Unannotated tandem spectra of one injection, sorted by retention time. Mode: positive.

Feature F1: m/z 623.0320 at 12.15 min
n mz abundance
1 269.9405 7.5
2 289.9418 5.8
3 290.0037 5.6
4 290.9247 9.5
5 300.3241 10.1
6 331.9547 17.6
7 333.9527 7.3
8 351.9582 15.0
9 393.9709 25.2
10 413.9767 18.8
11 415.9712 22.1
12 455.9829 21.2
13 457.9745 6.0
14 475.9922 21.8
15 477.9887 51.8
16 478.9789 6.3
17 540.0060 100.0
18 541.0111 15.0
19 558.0162 39.0
20 620.7054 37.4
21 621.4218 5.5
22 623.0322 100.0

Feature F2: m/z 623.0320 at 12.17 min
n mz abundance
1 204.9770 5.1
2 245.9367 5.7
3 289.9438 7.9
4 331.9520 11.8
5 351.9575 9.0
6 353.9557 7.5
7 373.9651 5.3
8 393.9708 19.5
9 411.9799 5.5
10 413.9732 17.8
11 415.9691 12.9
12 416.9716 6.1
13 455.9888 16.2
14 457.9798 6.7
15 475.9913 24.8
16 477.9883 48.1
17 540.0046 100.0
18 541.0096 11.7
19 558.0182 29.2
20 559.0253 7.0
21 620.7070 16.7
22 623.0324 91.3

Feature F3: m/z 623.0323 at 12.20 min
n mz abundance
1 216.9248 4.2
2 226.9547 5.0
3 289.9410 4.4
4 292.9213 5.0
5 311.9492 4.1
6 331.9522 11.6
7 351.9607 8.2
8 353.9525 7.0
9 354.9431 5.0
10 393.9704 22.9
11 413.9804 12.4
12 415.9734 14.2
13 455.9857 16.5
14 457.9781 8.8
15 475.9931 28.6
16 477.9874 44.0
17 478.9823 4.8
18 540.0049 100.0
19 541.0128 12.2
20 558.0182 34.6
21 620.7076 16.9
22 623.0301 88.4

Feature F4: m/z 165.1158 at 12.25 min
n mz abundance
1 103.0581 5.1
2 104.0546 7.3
3 107.0683 15.0
4 108.0687 10.4
5 109.0798 11.1
6 122.0732 19.8
7 123.0555 7.3
8 123.0759 10.0
9 124.0887 100.0
10 125.0925 16.1
11 134.0958 5.8
12 136.0891 5.5
13 140.0605 6.4
14 147.1008 6.9
15 148.0938 32.6
16 149.0914 21.3
17 162.0852 5.7
18 163.1015 20.1

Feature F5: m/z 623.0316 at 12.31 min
n mz abundance
1 269.9384 5.4
2 289.9445 7.1
3 331.9520 12.6
4 351.9613 6.5
5 352.9429 4.4
6 353.9543 6.9
7 391.9710 4.0
8 393.9690 20.6
9 395.9654 4.8
10 413.9775 15.5
11 415.9694 10.7
12 416.9612 3.8
13 455.9867 17.3
14 456.9909 4.5
15 457.9810 5.8
16 475.9927 25.7
17 477.9880 40.0
18 478.9913 4.0
19 540.0056 100.0
20 541.0095 10.4
21 558.0161 31.6
22 623.0319 85.4

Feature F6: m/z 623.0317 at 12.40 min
n mz abundance
1 287.9479 3.7
2 289.9412 5.2
3 329.9581 4.9
4 331.9545 10.8
5 333.9488 3.6
6 351.9596 7.6
7 353.9560 3.7
8 373.9643 4.0
9 393.9682 18.3
10 413.9765 15.8
11 415.9701 15.9
12 455.9863 17.1
13 457.9843 3.6
14 475.9930 21.8
15 477.9888 33.6
16 478.9858 4.4
17 540.0062 100.0
18 541.0074 9.7
19 558.0151 34.8
20 559.0253 3.7
21 602.0295 3.6
22 623.0317 93.2

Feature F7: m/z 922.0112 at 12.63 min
n mz abundance
1 250.9532 2.9
2 258.9322 3.3
3 299.9056 3.6
4 305.2363 4.3
5 314.8722 3.3
6 474.3523 3.3
7 528.3488 3.0
8 531.8629 5.4
9 565.9869 4.9
10 572.8336 3.2
11 590.8539 3.2
12 622.0303 18.4
13 623.0409 3.0
14 677.9852 5.5
15 695.9438 4.7
16 700.6511 4.1
17 738.3012 3.2
18 778.2993 5.4
19 828.9738 3.5
20 922.0111 100.0

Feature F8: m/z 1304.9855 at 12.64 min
n mz abundance
1 158.9593 4.0
2 622.0292 20.8
3 623.0422 7.4
4 629.7412 3.7
5 683.9608 15.0
6 685.9597 14.9
7 701.9659 100.0
8 702.9669 19.2
9 703.9608 61.3
10 704.9674 6.1
11 705.9911 8.0
12 711.8708 4.2
13 711.9412 13.0
14 712.9095 3.7
15 724.9703 5.7
16 740.9564 4.2
17 913.5496 4.2
18 972.6166 4.2
19 1154.3113 4.5
20 1165.8389 4.0
21 1193.8772 4.0
22 1304.9771 23.0

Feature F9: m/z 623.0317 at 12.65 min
n mz abundance
1 287.9475 4.4
2 289.9428 5.2
3 291.9380 3.7
4 329.9599 3.8
5 331.9521 12.2
6 333.9525 3.7
7 351.9599 7.3
8 353.9547 4.4
9 393.9708 21.0
10 395.9665 3.6
11 413.9778 13.3
12 415.9721 13.4
13 455.9870 17.8
14 457.9843 6.4
15 475.9928 22.9
16 477.9892 38.4
17 478.9899 3.8
18 540.0054 100.0
19 541.0080 11.1
20 558.0159 32.2
21 559.0193 4.3
22 623.0320 98.6

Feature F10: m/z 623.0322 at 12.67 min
n mz abundance
1 269.9370 3.9
2 287.9482 4.0
3 289.9441 5.6
4 291.9374 4.4
5 331.9523 10.6
6 333.9495 4.3
7 351.9584 8.6
8 353.9549 4.9
9 393.9689 22.4
10 395.9644 5.0
11 413.9769 14.6
12 415.9716 13.1
13 455.9860 19.5
14 457.9825 5.1
15 475.9929 22.2
16 477.9888 39.4
17 478.9870 5.0
18 540.0052 100.0
19 541.0069 11.3
20 558.0162 30.9
21 559.0213 4.1
22 623.0312 94.7

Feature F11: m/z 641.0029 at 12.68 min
n mz abundance
1 143.0698 9.2
2 210.9149 8.2
3 250.9372 10.5
4 258.9210 9.9
5 317.9782 10.6
6 365.8164 10.5
7 381.7972 8.4
8 432.8375 9.2
9 452.7989 11.8
10 469.1718 9.2
11 474.2844 14.0
12 479.9387 9.2
13 490.8139 10.1
14 532.8272 8.2
15 548.3939 8.9
16 571.4245 9.9
17 571.7482 8.7
18 582.0490 8.2
19 602.0175 100.0
20 603.0212 29.6
21 622.0302 26.4
22 631.0080 21.1

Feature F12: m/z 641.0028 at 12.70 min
n mz abundance
1 282.8959 8.0
2 290.9184 7.2
3 378.9236 6.1
4 415.9542 7.4
5 418.2062 6.2
6 493.8958 7.7
7 500.7830 7.7
8 517.9867 11.4
9 534.7504 6.8
10 539.9966 6.6
11 546.1637 8.8
12 560.2420 9.0
13 562.0085 8.1
14 582.0085 7.8
15 602.0250 100.0
16 603.0277 14.4
17 610.7001 5.9
18 619.9151 6.3
19 622.0327 18.1
20 623.0181 9.2
21 630.9781 6.1
22 638.9655 7.8

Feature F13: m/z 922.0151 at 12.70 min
n mz abundance
1 178.9737 4.7
2 192.9137 3.5
3 226.9127 4.3
4 266.9137 4.4
5 304.8378 3.8
6 347.9471 3.7
7 444.1691 4.0
8 510.7532 4.6
9 539.9885 3.6
10 622.0283 22.9
11 623.0256 3.9
12 664.3183 5.2
13 683.0569 3.7
14 705.9722 5.6
15 707.8408 3.9
16 717.2567 3.5
17 730.0582 4.6
18 739.9642 5.2
19 839.9022 4.1
20 854.3045 3.7
21 899.7503 4.5
22 922.0165 100.0

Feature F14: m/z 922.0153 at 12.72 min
n mz abundance
1 134.9887 4.1
2 284.9159 5.4
3 301.2206 3.0
4 332.8745 4.0
5 417.4454 4.1
6 529.7430 2.9
7 539.9986 3.5
8 570.8602 3.4
9 621.9420 4.1
10 622.0320 19.8
11 623.7964 3.4
12 624.0230 3.5
13 693.9214 2.9
14 705.9916 10.8
15 715.5506 5.6
16 721.6409 3.8
17 727.2520 3.6
18 751.1907 3.0
19 751.5505 4.2
20 790.0010 4.2
21 810.1212 3.0
22 922.0077 100.0

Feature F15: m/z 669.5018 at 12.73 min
n mz abundance
1 540.0084 11.8
2 582.0179 3.9
3 602.0230 19.1
4 603.0314 3.3
5 622.0338 100.0
6 623.0327 17.0
7 624.0294 6.7
8 641.0129 3.8

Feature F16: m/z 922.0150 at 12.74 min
n mz abundance
1 178.9762 2.4
2 197.1532 3.3
3 210.9724 2.4
4 250.9510 2.9
5 290.9449 2.7
6 302.2265 2.5
7 428.7892 2.5
8 487.4281 2.6
9 538.7213 4.2
10 540.6224 2.6
11 542.7546 2.9
12 595.6388 3.9
13 595.9763 2.9
14 621.9617 2.7
15 622.0245 11.1
16 710.8916 2.6
17 741.9572 3.3
18 790.0267 3.1
19 803.2312 2.7
20 829.8117 2.9
21 888.8392 2.4
22 922.0106 100.0

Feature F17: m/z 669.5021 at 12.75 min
n mz abundance
1 242.9816 3.3
2 250.9348 3.8
3 369.9335 3.1
4 415.9360 3.6
5 468.9793 4.1
6 477.9848 5.1
7 539.9764 3.6
8 540.0073 7.4
9 602.0297 13.3
10 622.0303 100.0
11 623.0376 23.0
12 624.0368 6.6
13 641.0252 4.6
14 648.9846 4.0

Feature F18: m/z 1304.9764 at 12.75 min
n mz abundance
1 234.9737 5.6
2 373.0092 5.0
3 528.3688 5.2
4 622.0274 38.7
5 623.0400 12.3
6 634.8269 4.8
7 683.9482 17.4
8 701.9042 9.6
9 701.9600 100.0
10 702.9622 23.0
11 703.9574 47.4
12 704.9557 5.6
13 705.9863 7.6
14 711.9542 10.9
15 840.0420 5.4
16 851.4797 7.2
17 853.2687 6.3
18 897.2083 5.7
19 915.8456 5.7
20 1140.0131 5.7
21 1185.4347 5.3
22 1304.9790 32.2

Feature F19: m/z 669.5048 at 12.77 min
n mz abundance
1 156.8960 3.3
2 331.9567 4.8
3 478.0021 5.1
4 505.2889 3.4
5 508.7789 3.1
6 522.1698 3.7
7 539.9995 14.8
8 558.0317 3.8
9 582.0219 3.4
10 602.0193 29.2
11 602.0714 3.6
12 603.0228 6.5
13 622.0271 100.0
14 623.0306 33.0
15 624.0239 6.3
16 628.9774 4.1
17 640.9918 3.2
18 641.5016 3.0
19 648.9695 3.7

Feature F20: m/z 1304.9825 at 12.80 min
n mz abundance
1 310.9280 5.6
2 394.8234 5.8
3 622.0256 40.0
4 644.0171 5.5
5 683.9263 11.6
6 685.9544 10.2
7 701.9593 100.0
8 702.9225 8.2
9 702.9739 23.7
10 703.9581 32.5
11 704.9590 7.0
12 713.9454 6.1
13 724.9621 5.2
14 739.9659 9.0
15 826.7867 5.8
16 894.1744 5.5
17 920.6993 5.1
18 939.0480 5.9
19 961.6721 6.4
20 981.2927 9.3
21 1017.1345 5.5
22 1165.9362 8.5

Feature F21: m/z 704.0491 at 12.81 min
n mz abundance
1 150.0559 5.1
2 262.9252 6.5
3 266.9165 6.3
4 320.8429 7.3
5 345.8363 5.0
6 398.2639 5.9
7 402.8936 5.9
8 525.4901 5.0
9 535.9417 5.1
10 581.9025 5.5
11 582.0225 6.9
12 599.9748 6.4
13 601.9009 5.0
14 602.0215 22.4
15 617.9688 5.5
16 620.5927 5.2
17 622.0283 22.0
18 623.0388 10.1
19 644.0100 100.0
20 645.0200 13.3
21 659.9785 11.0
22 665.6328 5.1

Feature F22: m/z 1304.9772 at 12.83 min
n mz abundance
1 619.7750 7.2
2 622.0291 43.1
3 623.0295 16.3
4 643.9783 6.9
5 683.8700 6.9
6 683.9580 33.3
7 685.9566 17.1
8 701.9609 100.0
9 702.9655 19.3
10 703.9723 59.8
11 704.9657 6.4
12 705.9749 6.6
13 711.9632 9.3
14 720.6182 6.9
15 783.7068 7.9
16 785.1169 6.2
17 908.8801 6.1
18 971.5824 7.9
19 1058.9342 6.5
20 1092.4854 6.8
21 1167.3730 6.5
22 1304.9957 28.1

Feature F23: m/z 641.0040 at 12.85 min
n mz abundance
1 250.9459 5.9
2 286.9283 3.7
3 292.9227 5.2
4 326.8759 3.9
5 352.9438 5.9
6 379.3352 4.0
7 393.9902 4.2
8 411.9862 4.3
9 463.6812 5.4
10 478.7363 3.8
11 502.0004 5.2
12 518.0088 8.9
13 540.0087 14.3
14 544.8219 3.9
15 553.8383 4.5
16 562.0030 6.2
17 582.0150 13.1
18 583.0226 6.4
19 602.0274 100.0
20 603.0226 28.7
21 622.0140 12.4
22 637.9811 7.0

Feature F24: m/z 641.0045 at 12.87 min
n mz abundance
1 213.0431 3.3
2 250.9343 4.1
3 296.9782 3.6
4 309.9951 3.5
5 402.8256 3.4
6 446.7423 3.8
7 518.0050 4.7
8 540.0131 11.9
9 541.0142 3.7
10 542.0181 5.1
11 582.0293 6.1
12 584.0316 4.2
13 584.6528 4.2
14 601.9503 5.2
15 602.0250 100.0
16 603.0348 15.0
17 604.0364 6.2
18 619.9703 4.0
19 622.0308 11.6
20 623.0298 3.2
21 638.9950 3.3
22 641.0004 19.2

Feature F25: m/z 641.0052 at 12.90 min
n mz abundance
1 329.9539 4.8
2 355.9700 3.4
3 373.9517 5.1
4 391.9737 5.3
5 435.9740 5.2
6 455.9823 5.6
7 518.0049 3.0
8 540.0174 7.5
9 582.0212 7.1
10 600.7088 3.2
11 602.0228 100.0
12 603.0314 10.3
13 604.0128 5.6
14 622.0284 6.7
15 637.9843 3.8
16 640.9995 20.0

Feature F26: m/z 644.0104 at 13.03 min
n mz abundance
1 147.9575 7.8
2 309.0239 6.0
3 333.9419 6.8
4 351.9536 7.6
5 373.9651 7.7
6 387.8596 6.8
7 394.8489 6.2
8 394.9506 6.8
9 455.9860 11.4
10 516.1036 6.0
11 518.0079 10.3
12 519.0217 6.1
13 520.0162 7.7
14 522.0058 7.6
15 538.0206 6.2
16 540.0157 8.8
17 542.0288 6.5
18 582.0328 16.9
19 602.0225 84.0
20 637.9612 6.0
21 639.9874 13.4
22 644.0107 100.0

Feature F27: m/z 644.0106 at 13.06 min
n mz abundance
1 320.9982 7.3
2 331.9720 6.0
3 354.0219 5.8
4 371.9636 7.7
5 373.9630 7.5
6 388.1738 5.5
7 393.9672 10.9
8 435.9680 5.9
9 477.9917 6.5
10 517.9993 9.9
11 519.0195 7.0
12 538.0135 7.7
13 540.0001 7.3
14 562.0190 15.2
15 582.0173 8.7
16 602.0220 100.0
17 603.0245 13.7
18 604.0316 7.6
19 617.9708 6.3
20 624.0141 5.5
21 637.9731 8.5
22 644.0148 67.6

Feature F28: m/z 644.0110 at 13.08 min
n mz abundance
1 138.9984 5.1
2 319.1852 5.0
3 332.9391 4.8
4 346.8971 5.0
5 355.2176 4.6
6 364.2466 4.5
7 455.9889 7.0
8 473.9868 4.4
9 476.7127 5.3
10 500.0017 6.9
11 518.6885 5.3
12 523.0649 4.5
13 528.1076 4.4
14 540.0075 5.9
15 541.9938 4.4
16 562.0084 4.7
17 602.0198 100.0
18 602.9201 4.7
19 603.0349 11.2
20 622.0656 4.5
21 638.0106 5.6
22 644.0091 63.2

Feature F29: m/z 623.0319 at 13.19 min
n mz abundance
1 287.9462 4.5
2 289.9431 7.2
3 290.9282 4.5
4 291.9388 4.4
5 329.9564 4.2
6 331.9528 12.9
7 351.9588 9.5
8 353.9537 4.9
9 393.9691 23.4
10 395.9667 4.4
11 413.9754 15.5
12 415.9713 13.5
13 455.9863 20.4
14 457.9821 6.7
15 475.9930 22.3
16 477.9878 40.0
17 478.9885 5.3
18 540.0054 100.0
19 541.0093 11.0
20 558.0167 34.4
21 559.0192 4.6
22 623.0312 97.8

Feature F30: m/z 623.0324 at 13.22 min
n mz abundance
1 287.9476 3.9
2 289.9425 7.4
3 290.9275 3.9
4 329.9587 3.7
5 331.9527 11.3
6 333.9474 3.7
7 351.9586 9.1
8 353.9539 5.0
9 373.9642 4.5
10 393.9699 21.0
11 413.9750 15.2
12 415.9721 13.8
13 455.9871 18.4
14 457.9816 6.3
15 475.9916 20.8
16 477.9888 37.5
17 478.9863 4.5
18 540.0059 100.0
19 541.0076 11.6
20 558.0162 33.1
21 559.0175 3.7
22 623.0323 96.2

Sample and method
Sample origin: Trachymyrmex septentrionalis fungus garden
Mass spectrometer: maXis
Material: fungus garden
Extract: dichloromethane:methanol 2:1
Treatment: Trichoderma sp. JKS1884
Time: day 0
Study: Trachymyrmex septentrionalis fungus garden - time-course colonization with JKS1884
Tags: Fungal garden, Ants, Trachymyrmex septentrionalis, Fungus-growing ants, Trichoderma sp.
